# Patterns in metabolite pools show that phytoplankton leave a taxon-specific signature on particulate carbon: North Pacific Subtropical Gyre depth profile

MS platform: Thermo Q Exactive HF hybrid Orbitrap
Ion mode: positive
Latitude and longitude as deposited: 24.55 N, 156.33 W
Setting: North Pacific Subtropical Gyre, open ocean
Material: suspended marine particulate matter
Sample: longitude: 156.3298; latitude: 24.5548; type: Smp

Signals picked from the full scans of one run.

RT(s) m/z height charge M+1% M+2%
13 136.062 7.6e5 - - -
13 230.085 7.3e5 - - -
13 100.113 7.2e5 - - -
14 103.087 1.3e6 - - -
14 114.067 7.4e5 - - -
15 126.103 2.2e6 - - -
15 163.133 5.2e6 1 8 -
15 128.118 8.5e5 - - -
16 116.071 8.3e5 - - -
18 154.990 3.8e6 1 4 -
18 126.103 2.4e6 1 6 -
18 119.082 1.0e6 - - -
18 128.118 9.7e5 1 6 -
18 142.098 8.1e5 - - -
21 117.066 9.4e5 - - -
25 131.082 3.8e6 - - -
28 129.066 1.1e6 - - -
28 182.985 2.3e6 - - -
28 114.092 1.7e6 - - -
28 171.149 1.4e6 - - -
28 127.039 9.6e5 - - -
28 136.062 8.5e5 - - -
33 139.018 1.2e6 1 5 -
33 97.992 1.1e6 - - -
35 195.025 8.8e5 - - -
35 194.041 7.2e5 - - -
35 180.062 7.2e5 - - -
35 163.519 2.0e6 - - -
35 267.994 1.4e6 2 53 -
35 265.016 1.4e7 1 21 28
35 211.004 9.0e6 2 33 -
35 242.000 5.7e6 1 20 25
35 212.003 3.9e6 2 20 -
35 199.496 2.1e6 2 32 -
35 327.962 1.9e6 2 60 -
35 328.961 1.3e6 - - -
35 223.989 1.1e6 - - -
35 200.495 9.9e5 - - -
35 388.930 9.2e5 - - -
35 387.931 8.6e5 - - -
36 128.020 6.7e7 1 3 14
36 146.030 5.0e6 1 13 13
36 259.464 3.7e6 2 54 -
36 103.051 2.7e6 - - -
36 323.091 2.0e6 - - -
36 190.491 1.7e6 - - -
36 352.452 1.4e6 - - -
36 352.953 1.4e6 2 38 -
36 273.462 1.3e6 - - -
36 170.047 1.0e6 - - -
36 388.432 9.3e5 - - -
36 291.485 9.0e5 - - -
36 274.460 8.9e5 2 43 -
36 231.517 8.9e5 - - -
36 197.041 8.7e5 - - -
36 130.998 8.6e5 - - -
36 310.951 7.6e5 3 94 -
36 151.035 4.0e8 1 0 15
36 141.051 8.7e7 1 4 16
36 152.036 4.9e7 1 7 5
36 100.025 3.7e7 1 2 19
36 110.009 2.7e7 1 3 12
36 192.062 2.5e7 1 6 13
36 94.547 2.4e7 - - -
36 152.038 2.0e7 1 18 13
36 154.514 1.5e7 2 10 -
36 118.035 1.1e7 - - -
36 169.046 9.4e6 1 6 15
36 129.020 7.3e6 1 6 -
36 163.519 4.9e6 - - -
36 316.978 3.7e6 1 24 26
36 180.575 3.7e6 2 14 -
36 114.559 3.4e6 - - -
36 193.063 3.2e6 1 13 -
36 111.010 2.9e6 - - -
36 218.993 2.3e6 2 26 -
36 351.454 2.0e6 2 67 -
36 260.463 2.0e6 - - -
36 138.028 1.7e6 - - -
36 176.026 1.5e6 - - -
36 278.961 1.4e6 2 49 -
36 196.039 1.3e6 - - -
36 258.497 1.2e6 2 28 -
36 260.963 1.2e6 - - -
36 304.467 1.1e6 - - -
36 311.617 1.0e6 3 84 -
36 279.977 1.0e6 2 51 -
36 481.396 9.2e5 2 66 -
36 273.962 9.2e5 - - -
36 105.493 9.2e5 - - -
36 238.982 9.0e5 - - -
36 300.975 8.7e5 3 63 -
36 198.479 8.7e5 - - -
36 243.501 8.7e5 - - -
36 374.945 8.0e5 - - -
36 333.430 7.9e5 - - -
36 179.054 7.6e5 - - -
36 280.976 7.5e5 - - -
36 103.548 7.2e5 - - -
36 300.309 7.2e5 3 85 -
